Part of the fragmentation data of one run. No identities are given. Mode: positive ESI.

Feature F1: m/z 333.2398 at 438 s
96.940 7
137.044 7
151.106 6
154.076 7
159.121 6
162.981 9
189.161 5
195.100 6
213.109 7
214.917 6
219.139 6
235.167 7
250.159 7
257.101 6
265.939 7
269.246 8
288.031 6
294.929 6
313.228 6
315.211 5
321.196 6
331.160 6
333.239 100

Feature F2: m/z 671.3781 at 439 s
175.078 5
181.100 6
199.065 5
213.002 5
219.862 5
226.948 9
235.164 6
245.079 6
272.062 5
279.156 11
302.878 6
305.154 6
319.159 6
331.204 6
334.241 9
339.385 6
345.242 100
346.201 7
346.243 45
347.251 17
349.228 5
359.217 9
361.230 8
362.241 6
367.213 7
377.266 5
402.117 6
411.208 6
433.262 5
491.285 6
570.273 5
603.325 6
621.289 6
637.347 7
637.438 5
671.376 14

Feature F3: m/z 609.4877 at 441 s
91.054 6
107.085 5
133.099 5
145.100 9
147.116 10
149.132 8
157.102 6
159.118 5
171.116 5
173.133 7
174.140 5
183.119 5
185.131 9
187.149 7
188.147 6
199.152 5
211.147 5
213.166 5
239.179 5
286.311 11
305.247 7
306.250 6
327.230 5
359.301 5
369.276 7
371.284 5
397.310 6
427.356 5
447.324 7
501.391 7
517.400 10
518.410 5
541.420 5
563.446 12
564.446 9
609.486 100

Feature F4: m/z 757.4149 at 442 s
156.091 6
287.163 6
289.140 15
290.149 8
291.158 6
305.139 6
305.243 11
345.238 11
346.248 6
361.154 8
369.243 6
385.201 14
389.192 7
415.165 6
419.228 7
431.221 6
436.262 6
439.241 10
441.212 6
443.199 6
461.228 6
461.258 6
487.231 7
499.233 14
501.247 9
515.259 6
525.254 13
539.271 8
553.286 8
554.288 8
579.297 9
607.313 10
625.332 8
632.302 6
683.361 6
757.410 100

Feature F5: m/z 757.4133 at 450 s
133.104 7
147.128 7
182.106 7
219.098 9
221.083 8
262.174 7
271.131 7
273.140 7
275.131 9
289.138 7
291.112 7
305.128 7
315.165 8
343.148 9
345.148 7
345.239 10
347.192 8
361.193 10
369.240 22
387.212 7
421.303 8
429.184 8
435.016 7
455.352 7
456.243 7
463.222 7
513.236 14
525.247 10
562.170 7
657.327 7
683.897 7
740.399 7
754.491 7
754.527 10
755.403 8
757.412 100

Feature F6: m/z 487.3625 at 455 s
105.070 7
129.071 9
133.098 5
138.998 8
141.154 10
169.100 10
171.119 7
173.059 8
189.101 10
199.065 7
210.115 10
226.954 8
245.157 7
257.190 10
272.151 7
284.173 8
301.169 7
351.697 7
381.277 7
382.144 8
385.254 11
391.264 8
392.315 9
395.218 8
462.297 9
470.325 9
485.263 7
487.363 100

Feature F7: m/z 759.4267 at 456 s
165.053 9
190.137 11
220.145 9
251.038 10
265.138 10
273.117 9
289.142 23
301.193 11
317.228 9
321.992 9
329.178 9
357.210 10
365.179 10
368.202 14
369.245 13
383.212 11
391.186 11
417.174 14
443.199 9
455.140 10
483.266 10
501.221 10
512.346 11
527.138 11
539.262 10
550.307 9
603.291 9
610.352 9
622.407 10
624.351 10
627.350 17
629.338 14
657.314 9
699.367 9
757.413 27
759.427 100

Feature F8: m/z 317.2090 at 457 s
109.103 6
121.099 7
149.097 7
159.044 5
171.117 5
175.155 13
201.126 6
208.124 9
217.111 5
218.951 6
222.117 5
238.150 6
265.151 5
273.226 5
285.211 6
297.255 7
315.150 5
315.188 5
315.260 6
317.208 100

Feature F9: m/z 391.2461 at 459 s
104.994 3
131.084 3
134.103 3
136.048 3
141.111 3
145.104 3
151.101 3
164.076 3
170.108 3
221.175 4
223.096 3
225.125 3
228.242 3
246.124 3
250.176 6
255.205 3
256.061 4
261.176 3
262.178 54
263.181 12
273.087 3
301.193 3
307.094 3
315.104 3
329.211 4
330.139 3
345.240 3
347.195 4
351.179 3
363.155 3
374.301 14
375.311 4
386.235 3
389.199 3
389.262 5
391.245 100

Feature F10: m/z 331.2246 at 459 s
105.068 5
119.051 6
128.063 6
131.083 9
133.101 6
141.064 5
145.099 6
146.110 6
155.085 5
159.116 5
169.105 5
173.135 5
179.139 5
185.142 5
187.117 5
189.131 6
205.071 7
217.193 5
220.931 6
222.131 5
223.061 5
235.173 6
241.200 5
243.170 5
249.181 9
263.184 7
265.193 6
283.202 10
284.209 4
289.205 5
304.897 6
313.288 5
329.175 9
329.204 5
329.242 8
331.223 100

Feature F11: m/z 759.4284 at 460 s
149.059 14
161.055 9
177.126 9
290.145 13
291.226 9
299.161 9
309.919 10
315.186 9
317.139 13
319.120 8
345.166 13
357.247 10
381.203 8
391.239 23
395.175 10
399.181 9
399.218 9
433.254 9
449.299 8
456.300 8
477.275 8
485.234 9
498.832 8
514.258 10
525.282 12
527.260 13
567.286 15
568.285 15
569.306 12
595.334 9
609.329 10
622.844 9
626.346 9
627.335 10
757.423 12
759.429 100

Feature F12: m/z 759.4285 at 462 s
163.009 8
167.069 7
221.142 8
229.120 8
257.110 8
273.025 8
284.936 8
285.100 9
288.924 10
289.141 17
290.148 8
291.160 10
317.147 10
325.096 8
343.150 17
345.111 8
352.258 8
399.218 8
410.268 8
427.259 7
441.226 8
455.242 11
457.228 8
469.252 7
471.234 8
481.257 9
503.266 8
519.294 8
527.312 8
541.271 8
585.332 8
609.342 9
641.328 12
691.418 8
757.397 10
759.424 100

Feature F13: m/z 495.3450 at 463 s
109.107 6
121.099 4
142.013 4
163.077 5
173.130 4
183.127 5
191.005 5
203.146 4
214.177 4
215.104 4
215.203 4
219.198 4
226.954 6
231.177 4
241.120 4
254.075 5
274.220 4
323.183 4
325.250 4
345.166 4
368.317 4
371.167 4
385.303 4
407.294 11
408.288 6
414.267 4
426.311 5
437.348 4
440.304 4
451.200 4
451.284 4
456.351 4
478.371 5
482.891 6
493.327 19
495.345 100

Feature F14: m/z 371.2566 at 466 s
107.087 8
121.024 7
158.104 6
171.114 6
178.027 7
178.139 7
188.992 6
203.042 7
205.092 7
219.113 7
220.950 7
229.079 8
259.151 6
277.196 9
283.104 6
301.131 9
348.889 7
352.277 6
369.165 6
369.236 11
371.256 100

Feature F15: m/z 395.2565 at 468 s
147.118 6
164.101 6
169.092 6
191.148 6
253.194 6
263.177 7
268.134 6
313.239 6
318.129 8
328.911 6
333.232 6
335.204 6
353.293 6
355.260 8
365.758 7
379.185 6
395.255 100

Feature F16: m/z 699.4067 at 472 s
175.076 7
183.041 7
197.090 7
221.165 7
226.952 8
235.132 7
247.140 7
267.143 8
292.909 7
307.226 7
337.137 9
347.255 31
348.258 20
349.156 7
349.272 7
351.153 8
369.206 8
371.162 7
371.254 100
372.258 64
373.258 10
378.860 7
402.161 7
410.159 7
412.181 7
430.921 8
441.229 7
480.284 9
482.297 10
494.252 8
511.320 7
519.276 7
615.179 7
696.467 7
697.390 21
699.404 52

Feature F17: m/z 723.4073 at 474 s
95.084 7
123.038 6
154.076 6
235.158 7
259.122 6
267.136 7
267.219 6
270.093 10
272.134 7
301.073 7
331.222 7
337.179 7
338.135 6
347.253 18
348.256 8
371.152 8
371.259 7
373.129 11
379.236 7
392.213 7
395.256 100
396.259 36
397.260 11
422.145 6
492.310 6
531.319 6
547.301 6
562.298 7
566.307 7
617.338 7
624.326 8
691.372 9
700.713 6
721.382 14
721.505 15
723.406 36

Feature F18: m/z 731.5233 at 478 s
193.088 7
195.143 6
201.163 7
204.147 8
213.162 7
213.194 9
235.186 7
258.278 13
259.295 7
270.123 8
271.174 7
277.141 9
287.165 7
305.197 7
313.198 7
337.186 6
371.247 7
387.208 7
407.291 10
419.785 7
463.210 7
479.740 7
481.284 8
484.179 7
493.332 11
494.332 15
495.344 100
495.850 24
496.349 37
501.245 7
503.167 7
509.325 7
515.858 8
727.432 8
728.427 7
729.397 6

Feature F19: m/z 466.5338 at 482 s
121.077 7
121.099 9
123.082 7
125.060 8
147.115 8
151.111 8
164.083 6
167.994 7
177.139 7
185.134 6
188.073 6
189.128 8
199.827 6
201.205 6
214.923 6
231.174 6
238.144 6
242.287 6
245.080 6
254.091 8
281.169 7
281.209 7
307.269 8
309.246 6
335.157 7
349.190 7
356.112 9
364.853 6
395.262 8
402.078 6
405.297 6
418.802 9
439.249 7
449.773 6
451.326 6
466.533 100

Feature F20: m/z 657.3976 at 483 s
167.083 10
187.994 7
189.117 7
193.079 7
203.107 6
216.124 7
227.069 10
229.082 7
239.140 6
245.078 10
253.061 7
255.104 7
256.103 7
264.066 7
281.162 7
283.211 8
315.158 9
317.207 9
324.745 6
326.186 8
333.152 8
341.240 7
352.243 9
356.183 9
364.210 7
366.230 7
385.194 9
386.198 8
455.310 7
469.243 7
469.288 12
499.261 7
535.271 8
654.378 7
655.401 8
657.396 100

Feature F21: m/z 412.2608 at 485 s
133.104 5
135.089 5
169.102 5
193.079 6
197.015 5
203.103 5
203.124 5
205.084 9
206.090 5
215.101 8
219.166 5
239.094 5
243.127 5
244.152 6
247.128 5
253.152 5
270.194 5
278.173 5
286.150 5
295.196 5
319.960 5
332.223 5
347.251 8
348.253 5
359.210 5
360.259 5
368.305 5
370.271 5
372.826 5
379.232 5
395.179 5
395.325 5
409.293 7
409.454 5
410.293 5
412.262 100

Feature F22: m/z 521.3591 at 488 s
107.085 11
128.080 7
147.118 6
161.106 7
193.123 10
198.098 6
208.081 7
219.019 7
225.158 7
245.123 8
246.959 11
257.145 8
269.057 7
277.148 6
299.235 7
345.248 7
371.121 8
377.231 11
383.297 10
394.246 7
401.276 6
404.264 7
412.258 7
413.269 8
448.182 8
457.964 7
477.262 7
479.345 5
480.343 10
487.341 7
498.494 6
501.271 6
521.357 100

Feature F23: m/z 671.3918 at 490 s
132.994 7
133.070 6
211.112 5
212.126 5
215.131 7
239.094 5
255.117 5
296.133 5
319.167 5
325.233 5
345.241 100
345.999 5
346.242 88
346.307 5
347.247 12
348.257 13
348.287 5
349.280 7
353.258 6
393.212 7
427.226 8
434.307 5
445.238 6
493.242 5
503.275 5
509.265 7
518.261 6
536.341 5
585.319 11
586.307 5
622.373 5
626.352 5
638.374 6
639.373 8
669.369 5
671.387 19

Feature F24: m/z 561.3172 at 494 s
105.072 6
117.072 6
119.083 7
131.089 10
145.105 7
149.096 7
153.089 7
156.930 7
161.128 8
195.114 6
197.129 7
217.160 7
235.155 9
247.181 6
250.137 7
269.969 7
286.321 7
288.917 12
334.162 6
345.236 6
363.265 6
383.285 6
460.237 10
473.330 6
492.314 7
493.331 22
493.392 7
493.834 6
498.538 6
515.309 100
516.314 44
517.316 15
517.940 7
548.391 7
559.377 11
561.320 17

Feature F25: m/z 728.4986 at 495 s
109.102 6
143.083 6
161.126 6
165.094 6
180.158 8
197.141 6
203.161 7
213.178 8
255.139 6
259.096 6
277.168 6
303.120 6
383.292 25
424.200 6
455.246 6
477.257 6
478.341 5
479.238 8
490.748 8
492.809 7
493.328 100
493.828 48
493.877 6
494.332 33
496.341 6
502.309 5
541.279 6
545.240 6
551.266 6
637.312 6
637.348 9
669.389 7
685.439 9
725.420 18
726.420 16
726.578 6

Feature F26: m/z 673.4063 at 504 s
121.064 8
173.135 9
207.097 9
216.075 8
228.112 10
251.048 8
272.135 8
287.157 9
295.131 8
311.160 15
322.182 8
325.219 9
338.286 10
348.288 11
369.168 9
373.275 10
378.206 11
404.271 9
415.209 8
418.250 12
431.305 8
459.264 13
463.017 9
473.287 9
501.304 8
503.313 12
511.320 11
531.306 16
559.309 8
595.346 11
627.370 23
643.957 10
669.257 8
669.380 9
671.393 28
673.405 100

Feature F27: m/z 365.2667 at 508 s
106.041 9
123.080 6
127.111 5
133.065 6
149.094 20
150.099 6
158.966 9
167.066 5
180.104 7
199.085 7
221.149 6
222.160 11
223.163 5
233.151 7
237.146 5
250.159 6
251.186 7
253.102 6
262.153 6
263.160 78
264.111 5
264.165 20
277.173 8
278.186 5
279.229 6
286.303 7
291.193 9
294.198 7
299.214 6
311.690 5
319.230 7
320.255 5
347.256 17
349.205 6
353.701 6
365.264 100

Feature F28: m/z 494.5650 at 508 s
123.043 6
128.060 7
134.036 6
143.078 8
151.071 6
155.080 7
173.130 6
175.150 8
205.108 7
207.106 6
211.118 5
233.191 6
242.283 7
277.201 9
288.921 7
292.912 6
307.258 6
340.846 7
354.023 7
383.289 9
424.899 8
441.829 7
445.309 6
451.233 7
481.327 6
492.315 5
492.581 9
494.565 100

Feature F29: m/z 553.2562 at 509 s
91.052 5
118.071 4
121.105 5
123.091 5
137.060 5
149.023 4
158.096 5
171.078 4
185.096 5
199.060 4
216.063 4
226.942 4
241.135 5
275.177 4
302.220 4
303.276 4
305.158 5
331.262 4
344.250 5
395.210 4
419.180 4
424.827 5
449.793 4
475.322 7
476.325 5
482.008 4
485.786 4
493.319 4
511.297 4
519.307 4
522.874 4
522.956 5
537.991 5
548.400 4
550.593 5
553.255 100

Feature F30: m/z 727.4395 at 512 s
163.073 7
183.109 8
207.063 8
216.921 9
263.166 12
265.148 8
275.124 10
275.164 9
277.142 8
289.145 10
311.132 8
337.175 9
339.158 8
353.151 14
371.150 8
386.175 8
403.168 9
429.266 9
443.246 8
449.262 9
467.245 11
525.477 8
552.277 7
563.243 10
565.280 7
567.328 9
568.341 9
593.344 8
594.321 8
675.414 8
694.951 9
723.155 8
723.406 25
724.470 9
725.422 46
727.437 100

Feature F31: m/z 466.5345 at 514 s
111.082 3
133.089 4
156.140 3
159.124 3
161.137 3
163.078 3
166.091 3
193.057 3
197.121 4
199.158 3
229.070 3
239.143 3
241.037 3
242.286 3
243.937 3
269.185 3
279.133 3
288.931 3
311.146 3
346.666 3
351.217 3
357.210 3
363.261 3
365.272 3
381.313 3
389.239 4
421.352 3
423.160 3
425.138 4
432.832 3
441.851 3
463.324 5
466.534 100

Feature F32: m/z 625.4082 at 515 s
90.976 3
145.106 5
155.080 3
166.091 3
175.137 3
201.160 3
226.947 5
227.071 3
243.102 3
267.102 3
295.132 4
311.161 4
325.222 3
351.155 3
367.198 3
381.237 4
383.171 4
383.224 3
384.228 3
393.205 4
401.184 3
424.904 3
465.285 4
467.268 3
469.321 3
479.275 4
491.276 14
491.361 5
505.290 3
511.334 3
519.301 5
523.308 3
594.390 3
597.434 3
623.440 3
625.405 100

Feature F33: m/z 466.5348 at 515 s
105.067 7
133.095 6
148.080 6
159.079 5
173.135 8
209.133 6
214.250 11
265.187 6
271.262 6
309.124 7
330.951 7
349.998 6
424.217 6
466.532 100

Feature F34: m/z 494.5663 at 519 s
109.100 5
117.089 4
119.086 4
133.065 4
143.090 4
159.119 4
161.073 5
177.163 4
181.110 4
203.141 5
211.115 3
213.019 4
226.951 12
238.131 5
242.283 4
255.015 4
283.071 5
284.180 4
288.922 14
297.234 4
311.188 5
314.254 4
356.924 4
360.255 4
362.924 8
365.282 3
373.241 4
381.289 4
385.264 4
392.225 4
410.047 4
428.828 5
436.325 4
492.394 4
492.544 4
494.564 100

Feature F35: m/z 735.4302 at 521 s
163.074 12
200.151 8
217.088 9
217.126 9
251.088 8
262.922 9
302.130 8
343.165 8
349.126 10
383.221 9
387.149 9
409.176 10
417.150 9
439.098 8
443.333 10
485.321 10
487.304 12
491.255 9
494.568 9
527.332 32
529.297 8
543.329 17
603.346 33
604.357 17
609.422 9
641.439 8
649.416 11
664.790 9
669.383 23
669.488 9
700.438 12
701.422 48
702.419 9
703.422 10
733.412 8
735.427 100

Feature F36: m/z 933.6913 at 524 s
181.046 3
204.149 4
217.085 4
226.947 4
255.101 4
262.922 4
275.111 4
284.211 4
311.117 4
343.191 3
362.931 3
395.072 4
407.174 5
413.310 3
447.934 4
463.205 3
475.314 17
476.322 8
476.927 3
477.335 88
478.336 29
478.820 5
479.350 100
480.351 36
481.359 3
484.209 3
492.323 3
495.343 11
496.341 4
497.356 5
535.368 4
551.313 3
873.195 3
919.545 3
931.679 11
933.696 9

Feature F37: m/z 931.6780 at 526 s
475.318 7
477.334 100
478.336 29
479.347 24
480.351 9
481.352 3
495.341 3
496.348 2
931.674 6

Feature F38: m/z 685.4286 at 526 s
121.077 10
132.059 9
134.066 9
158.963 9
161.063 17
171.048 15
172.021 10
184.050 13
189.052 9
217.108 12
226.952 20
232.070 11
232.098 10
235.132 18
246.059 12
259.098 17
301.145 11
311.153 9
320.113 11
320.181 9
327.149 9
354.219 17
383.221 14
395.224 20
407.198 9
415.169 10
449.291 11
480.332 9
482.236 10
497.317 21
499.325 13
522.324 10
586.355 10
598.500 10
653.391 14
685.426 100

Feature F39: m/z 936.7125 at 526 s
103.013 3
158.966 4
239.038 3
318.190 3
343.220 3
357.202 4
399.285 5
407.158 4
408.404 4
411.329 4
424.163 3
429.183 3
477.268 3
477.333 100
478.336 74
479.345 56
479.420 3
480.349 21
481.358 5
482.061 3
495.332 3
496.696 3
511.320 3
518.368 5
546.296 3
707.525 3
708.659 3
711.501 3
730.527 3
755.099 3
758.269 3
932.677 7
933.563 3
933.682 5
934.688 7
934.698 4

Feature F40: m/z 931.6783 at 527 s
475.321 3
476.322 3
477.334 100
478.338 40
479.346 16
480.349 3
495.344 3
931.681 8

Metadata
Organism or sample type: Cyanobacteria
Mass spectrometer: maXis
Study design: A library of chromatographic fractions from cyanobacteria collections was profiled by LC-MS/MS for molecular networking and natural product discovery. Runs are plate-well fractions plus DMSO and solvent blanks; no treatment comparison is designed.
Preparation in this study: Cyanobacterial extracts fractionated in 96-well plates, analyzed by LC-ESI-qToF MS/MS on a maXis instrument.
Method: LC-ESI-qToF MS/MS, maXis
Data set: Cyanobacteria
